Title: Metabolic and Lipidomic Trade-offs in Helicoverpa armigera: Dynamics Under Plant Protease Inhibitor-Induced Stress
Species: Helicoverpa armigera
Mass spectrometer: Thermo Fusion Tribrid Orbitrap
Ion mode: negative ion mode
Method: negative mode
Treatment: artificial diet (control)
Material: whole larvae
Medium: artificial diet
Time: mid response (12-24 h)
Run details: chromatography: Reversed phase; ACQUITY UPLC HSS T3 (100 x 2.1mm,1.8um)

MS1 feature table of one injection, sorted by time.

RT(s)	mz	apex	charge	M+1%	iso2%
712	592.5324	1.7e4	-	-	-
712	562.5213	1.5e4	-	-	-
712	706.5265	1.4e4	-	-	-
712	901.5463	1.3e4	-	-	-
712	859.5602	1.1e4	-	-	-
712	197.4736	1.1e4	-	-	-
712	745.6115	1.0e4	-	-	-
713	580.5324	4.7e4	-	-	-
713	824.5465	3.9e4	1	43	-
713	598.4987	3.0e4	-	-	-
713	833.5550	2.7e4	1	46	-
713	804.6497	1.6e4	-	-	-
713	670.5650	1.2e4	-	-	-
713	838.5982	1.2e4	-	-	-
715	702.5465	9.1e4	1	36	-
715	775.5677	9.0e4	1	34	-
715	958.1679	1.3e4	-	-	-
717	862.5196	7.9e4	1	65	-
717	776.5594	4.2e4	-	-	-
717	828.6292	3.7e4	1	66	-
717	775.5356	1.4e4	-	-	-
717	200.5991	1.3e4	-	-	-
717	204.3591	9.4e3	-	-	-
719	828.6216	5.3e4	1	46	-
719	914.5556	2.6e4	-	-	-
719	207.6514	2.1e4	-	-	-
719	207.8981	1.8e4	-	-	-
719	207.9011	1.1e4	-	-	-
721	726.5842	4.5e4	-	-	-
721	347.1721	2.9e4	-	-	-
721	859.6181	2.8e4	-	-	-
721	775.6554	1.9e4	-	-	-
721	302.1657	1.5e4	-	-	-
721	207.7747	1.4e4	-	-	-
721	855.5866	1.3e4	-	-	-
721	840.6123	1.2e4	-	-	-
722	901.5899	5.4e4	-	-	-
722	315.2546	1.8e4	-	-	-
722	776.4181	1.3e4	-	-	-
724	561.4903	6.3e4	1	43	-
724	830.6569	3.9e4	-	-	-
724	847.5833	3.5e4	1	48	-
724	637.5068	2.1e4	1	36	-
724	607.4965	2.1e4	1	60	-
724	535.4746	1.9e4	-	-	-
724	777.5644	1.9e4	-	-	-
724	581.4805	1.1e4	-	-	-
726	831.5479	6.3e4	-	-	-
726	606.5492	4.5e4	-	-	-
726	663.5222	4.2e4	1	56	-
726	207.6485	3.9e4	2	14	-
726	703.5790	1.8e4	1	48	-
726	687.4716	1.3e4	-	-	-
728	800.6284	7.2e4	1	40	-
728	467.4117	6.3e4	1	25	-
728	924.5969	5.6e4	-	-	-
728	830.5368	4.9e4	1	45	-
728	714.5467	3.4e4	1	58	-
728	823.5351	1.8e4	-	-	-
728	837.7511	1.5e4	-	-	-
728	898.5288	1.0e4	-	-	-
728	535.3995	9.4e3	-	-	-
729	818.6398	7.4e4	-	-	-
729	610.5148	6.6e4	1	30	-
729	610.5208	5.7e4	1	35	-
729	778.5770	2.7e4	-	-	-
729	611.5156	2.6e4	-	-	-
729	582.5475	2.4e4	-	-	-
729	1176.0875	2.3e4	-	-	-
729	610.5064	2.1e4	1	42	-
729	696.5414	2.0e4	-	-	-
729	594.5478	1.9e4	-	-	-
729	886.6245	1.0e4	-	-	-
729	902.5929	1.0e4	-	-	-
729	572.4337	9.8e3	-	-	-
731	820.5499	8.4e4	1	49	-
731	807.6258	6.5e4	1	52	19
731	880.5314	5.7e4	1	51	-
731	720.5420	3.5e4	1	50	-
731	708.5425	2.1e4	1	61	-
731	672.5808	1.8e4	1	47	-
731	618.5244	1.5e4	1	53	-
731	758.5907	9.8e3	-	-	-
733	888.5545	5.8e4	1	55	-
733	564.5372	4.0e4	1	36	-
733	642.5253	3.8e4	1	38	30
733	846.6048	2.8e4	-	-	-
733	704.5519	2.5e4	-	-	-
733	910.6251	2.4e4	-	-	-
733	630.5251	2.3e4	1	46	37
733	802.5180	1.6e4	-	-	-
733	745.5899	1.3e4	-	-	-
733	595.5519	1.2e4	-	-	-
735	808.5486	6.8e4	1	45	-
735	627.5325	5.6e4	1	45	-
735	1161.7376	3.3e4	1	65	-
735	695.4943	2.5e4	1	34	-
735	858.7214	2.4e4	1	69	-
735	783.5646	2.0e4	-	-	-
735	649.5544	1.7e4	1	43	-
